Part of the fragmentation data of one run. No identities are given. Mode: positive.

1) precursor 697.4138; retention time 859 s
145.9066 24 / 182.8468 30 / 183.0958 28 / 186.0544 25
190.8986 82 / 211.0727 30 / 223.0685 29 / 225.0515 27
315.1761 24 / 331.1747 27 / 333.2057 34 / 335.1015 29
337.1702 26 / 468.1066 26 / 675.4882 24 / 683.0944 34
694.5773 34 / 697.4116 1000

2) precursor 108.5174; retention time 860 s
86.0035 740 / 89.0043 940 / 96.0090 720 / 97.0090 760
106.0101 260 / 107.0135 1000

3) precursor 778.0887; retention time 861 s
124.9992 45 / 137.0588 43 / 137.9658 31 / 146.9808 41
184.0750 1000 / 185.0743 49 / 225.0423 40 / 225.0593 43
270.1360 43 / 324.9926 32 / 355.0713 56 / 446.0458 36
511.9937 36 / 609.3552 39 / 693.9919 253 / 694.9904 60
736.0406 75 / 774.6809 37

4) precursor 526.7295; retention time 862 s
109.1009 147 / 140.9046 147 / 181.0863 311 / 190.9040 1000
191.9014 177 / 195.0695 223 / 197.0812 244 / 206.9222 143
208.9091 256 / 237.1082 235 / 293.1690 231 / 335.1553 206
361.3487 193 / 384.7566 160 / 385.2140 151 / 445.1565 219
524.3186 202 / 525.0998 177

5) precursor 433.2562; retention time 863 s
123.0409 55 / 131.0675 57 / 131.0889 70 / 133.0897 55
135.1163 68 / 135.1506 54 / 145.1039 54 / 176.0814 51
194.9922 57 / 223.0876 66 / 223.9643 55 / 231.9678 73
290.1299 52 / 369.2622 60 / 388.7824 60 / 394.2659 73
431.7021 59 / 433.2555 1000

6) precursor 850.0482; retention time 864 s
80.9473 41 / 184.0743 87 / 299.9305 85 / 319.9361 37
355.0636 50 / 394.9756 43 / 445.2197 60 / 450.1536 42
451.9493 43 / 472.9435 51 / 626.8074 36 / 638.8030 39
675.9949 54 / 808.0007 1000 / 809.0034 131 / 809.6047 40
809.9874 69 / 850.0520 120

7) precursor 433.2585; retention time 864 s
80.9482 47 / 99.0424 54 / 117.9543 50 / 121.0635 50
132.9873 52 / 146.0997 92 / 167.0368 59 / 172.9957 45
199.0941 59 / 199.8713 47 / 213.1126 55 / 218.1928 52
252.0082 52 / 293.7075 50 / 329.1680 52 / 376.1974 51
431.3043 68 / 433.2531 1000

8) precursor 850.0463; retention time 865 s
119.9524 37 / 123.0452 58 / 146.9798 33 / 162.0301 44
184.0731 74 / 190.9051 49 / 196.0054 33 / 209.0825 37
228.8766 33 / 256.1214 33 / 260.9649 32 / 471.9684 46
523.9498 33 / 563.9479 33 / 807.9995 1000 / 808.9974 237
847.6000 42 / 850.0452 170

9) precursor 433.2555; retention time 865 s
97.0692 69 / 101.0721 85 / 115.0733 85 / 119.9523 77
165.0900 71 / 189.0052 73 / 194.9984 103 / 208.0052 75
265.0456 65 / 280.9017 77 / 321.1379 65 / 321.1641 71
329.1464 67 / 335.1517 69 / 373.2019 73 / 431.2365 99
431.3576 87 / 433.2566 1000

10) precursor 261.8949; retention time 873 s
116.9690 415 / 122.1074 427 / 126.9627 500 / 151.9983 427
161.0823 439 / 164.9702 427 / 174.8672 415 / 194.0101 756
204.9810 598 / 215.8869 732 / 220.8438 439 / 238.0078 500
239.9946 866 / 251.9173 476 / 256.0179 598 / 258.0013 427
260.1995 903 / 261.8984 1000

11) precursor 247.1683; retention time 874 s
80.9482 164 / 83.0607 48 / 90.9683 40 / 105.0660 64
124.0873 1000 / 125.0882 143 / 145.0727 48 / 148.0872 168
150.9576 45 / 157.9877 33 / 173.0696 64 / 189.1145 42
194.8537 52 / 206.0984 33 / 229.2273 33 / 247.1685 91

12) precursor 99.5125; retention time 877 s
76.9343 69 / 78.9982 149 / 83.9977 211 / 87.0051 85
88.0037 993 / 88.0312 85 / 89.0023 95 / 92.9508 85
97.0098 1000 / 97.0408 78 / 98.0062 450

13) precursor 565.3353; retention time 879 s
90.9759 136 / 158.9631 158 / 178.9234 66 / 184.8891 116
194.0843 59 / 205.0468 57 / 216.9451 66 / 226.9516 57
231.9910 74 / 242.9268 68 / 282.2646 62 / 283.3002 64
301.0729 57 / 327.3126 79 / 390.7662 83 / 424.0660 61
562.5364 101 / 565.3365 1000

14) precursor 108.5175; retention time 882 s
78.9992 367 / 83.9948 302 / 88.0046 748 / 89.0035 288
97.0091 1000 / 98.0070 540 / 106.0143 295

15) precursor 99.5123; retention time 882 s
78.9992 110 / 79.9966 25 / 88.0044 567 / 89.0019 100
97.0095 1000 / 98.0069 233

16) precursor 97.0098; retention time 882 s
84.9430 78 / 88.0040 220 / 97.0104 1000

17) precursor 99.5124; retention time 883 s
78.9993 155 / 79.9969 35 / 83.9974 34 / 88.0044 652
89.0023 133 / 93.0018 25 / 97.0097 1000 / 98.0071 223

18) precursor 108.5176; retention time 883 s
75.9453 85 / 78.0008 76 / 78.9997 112 / 83.9953 156
88.0042 548 / 89.0000 80 / 91.9405 64 / 93.9550 78
96.0088 101 / 96.9668 64 / 97.0100 1000 / 97.9543 44
98.0128 899 / 99.0054 67 / 100.9540 27 / 106.0139 738

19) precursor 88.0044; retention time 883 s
74.9985 89 / 76.9319 112 / 78.9991 166 / 79.9990 89
80.9401 84 / 81.9596 82 / 88.0044 1000

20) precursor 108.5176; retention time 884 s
77.9989 55 / 79.0002 160 / 84.0003 66 / 86.0065 125
87.0047 425 / 88.0048 846 / 89.0058 65 / 95.0131 50
96.0098 222 / 97.0097 1000 / 97.9539 49 / 98.0136 413
100.0153 54 / 104.0185 48 / 105.0041 59 / 105.9862 53
106.0148 584 / 107.0143 98

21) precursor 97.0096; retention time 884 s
77.9987 193 / 79.0008 116 / 81.9945 136 / 85.0078 267
87.0042 169 / 88.0026 392 / 89.0067 116 / 90.9456 128
93.0062 145 / 94.0095 128 / 95.0114 128 / 95.0332 131
97.0094 1000

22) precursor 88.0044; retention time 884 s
74.9979 77 / 76.9341 40 / 77.0010 63 / 78.9977 222
79.9948 77 / 83.9959 141 / 84.9442 108 / 88.0049 1000

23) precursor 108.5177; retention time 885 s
77.0000 47 / 77.9987 65 / 79.0001 187 / 81.9370 60
83.9990 102 / 86.0051 89 / 87.0044 1000 / 88.0041 627
89.0085 180 / 96.0095 994 / 96.9663 52 / 97.0091 831
98.0131 843 / 99.9484 49 / 104.0177 48 / 105.0132 66
105.0389 49 / 106.0153 731

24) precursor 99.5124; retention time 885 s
78.9989 133 / 79.9977 47 / 83.9966 23 / 87.0051 44
88.0046 677 / 89.0023 140 / 96.0086 31 / 97.0094 1000
98.0070 226

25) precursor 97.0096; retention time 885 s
86.0055 213 / 87.0033 1000 / 88.0050 327 / 95.0087 196
97.0111 139

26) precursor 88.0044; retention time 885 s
76.9345 279 / 77.0016 130 / 78.9982 146 / 79.9953 320
83.9998 255 / 86.0067 300 / 88.0054 1000

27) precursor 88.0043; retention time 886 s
74.9963 185 / 77.0017 225 / 77.9394 219 / 77.9988 1000
78.9995 275 / 85.0151 202 / 86.0057 185 / 88.0048 916

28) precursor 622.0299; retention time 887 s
115.8524 30 / 229.9234 113 / 243.9459 32 / 245.9354 32
248.9163 32 / 254.9281 38 / 270.9176 41 / 289.9492 48
311.9455 62 / 329.9575 33 / 346.1269 32 / 360.8093 31
369.3516 32 / 475.9959 71 / 540.0034 105 / 540.7524 35
541.0046 69 / 622.0278 1000

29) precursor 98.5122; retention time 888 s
76.0170 49 / 77.0018 20 / 77.9987 195 / 78.9985 76
82.9963 108 / 86.0053 50 / 87.0045 1000 / 88.0042 220
88.0238 31 / 88.1093 24 / 90.9485 54 / 90.9889 20
94.0303 41 / 95.0101 105 / 96.0091 729 / 97.0096 609

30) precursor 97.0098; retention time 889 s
77.9409 85 / 77.9988 220 / 82.9962 80 / 85.0081 50
86.0059 313 / 87.0037 1000 / 88.9524 57 / 94.0114 64
94.0283 63 / 94.8916 64 / 95.0133 124

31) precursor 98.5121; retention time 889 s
77.9987 114 / 79.0196 28 / 82.9964 60 / 86.0077 35
87.0046 1000 / 88.0046 196 / 94.0326 21 / 95.0128 20
96.0098 964 / 96.0341 28 / 97.0103 274

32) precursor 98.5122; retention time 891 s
77.9988 183 / 82.9971 29 / 87.0043 1000 / 88.0049 70
90.9477 35 / 95.0107 26 / 96.0097 694 / 97.0099 111

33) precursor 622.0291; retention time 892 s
125.9899 31 / 225.9285 38 / 229.9223 23 / 232.9240 31
243.9496 24 / 254.9254 36 / 269.9388 27 / 274.9310 38
287.9445 29 / 289.9419 43 / 291.9373 27 / 351.9586 22
393.9709 54 / 413.9797 36 / 455.9897 54 / 475.9926 28
540.0058 102 / 622.0307 1000

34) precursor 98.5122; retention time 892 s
77.9987 182 / 82.9963 52 / 86.0070 46 / 87.0042 1000
88.0049 75 / 95.0116 23 / 96.0097 1000 / 97.0096 63

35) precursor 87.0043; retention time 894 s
76.9992 393 / 77.9983 631 / 81.9979 277 / 82.9968 248
84.9597 238 / 87.0028 1000

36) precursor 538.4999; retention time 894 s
95.0101 193 / 140.9743 106 / 175.9943 114 / 214.9252 147
229.9227 114 / 233.9035 172 / 247.9364 112 / 248.9030 169
274.8211 134 / 318.7964 109 / 385.4693 120 / 442.4760 169
465.9921 112 / 498.4964 943 / 498.9942 221 / 503.6972 106
507.5009 1000 / 507.9798 136

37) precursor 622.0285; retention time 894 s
225.9302 47 / 227.9242 46 / 232.9194 35 / 245.9366 37
246.9159 34 / 249.9049 32 / 252.9280 31 / 269.9348 28
270.9235 32 / 274.9318 86 / 290.9253 41 / 320.8302 28
354.9340 28 / 393.9715 89 / 476.0082 27 / 477.9916 94
540.0065 146 / 622.0297 1000

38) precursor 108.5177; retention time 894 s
77.0016 26 / 77.9994 226 / 82.9966 49 / 86.0072 85
87.0040 1000 / 95.0119 60 / 96.0093 677 / 99.9475 20
105.0142 61

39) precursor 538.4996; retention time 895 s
95.0102 154 / 243.9314 110 / 248.8979 99 / 310.1181 87
321.9251 115 / 354.8067 89 / 394.8268 89 / 433.9490 102
459.2101 138 / 480.4273 93 / 489.6878 93 / 497.3548 89
498.4963 652 / 498.9999 104 / 507.5017 1000 / 507.9983 370
508.5011 99 / 516.5076 102

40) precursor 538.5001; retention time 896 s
215.7847 140 / 230.8925 164 / 266.9064 210 / 318.7938 151
361.2701 183 / 365.8260 175 / 395.4871 181 / 433.9617 170
442.7823 237 / 454.9453 140 / 469.7681 151 / 479.7418 151
489.8102 361 / 491.7837 151 / 498.4906 711 / 498.9933 191
507.4937 1000 / 507.9919 272

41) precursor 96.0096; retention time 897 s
77.0003 30 / 77.9992 167 / 81.9377 47 / 82.9962 49
86.0067 90 / 87.0045 1000 / 88.9541 22 / 96.0092 365

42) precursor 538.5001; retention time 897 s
84.9615 102 / 292.8275 122 / 295.1962 104 / 302.8173 116
318.7930 262 / 330.9812 100 / 395.1969 107 / 471.2355 102
483.7417 100 / 489.8102 135 / 498.4909 462 / 498.7388 138
498.9908 171 / 507.4966 478 / 509.9973 1000 / 510.5045 191
519.0019 867 / 526.9861 251

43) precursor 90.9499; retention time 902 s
76.9329 20 / 78.0005 439 / 81.9380 169 / 82.9392 34
82.9975 24 / 87.0058 1000 / 88.9517 35 / 89.0077 45
90.9488 377

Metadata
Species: Homo sapiens
MS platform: maXis 4G
Preparation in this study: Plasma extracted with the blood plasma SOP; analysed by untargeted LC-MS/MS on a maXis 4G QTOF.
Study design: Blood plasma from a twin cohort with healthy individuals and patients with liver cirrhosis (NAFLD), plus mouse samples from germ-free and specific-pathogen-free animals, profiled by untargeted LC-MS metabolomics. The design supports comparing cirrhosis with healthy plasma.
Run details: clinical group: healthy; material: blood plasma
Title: Nobel twin study blood plasma
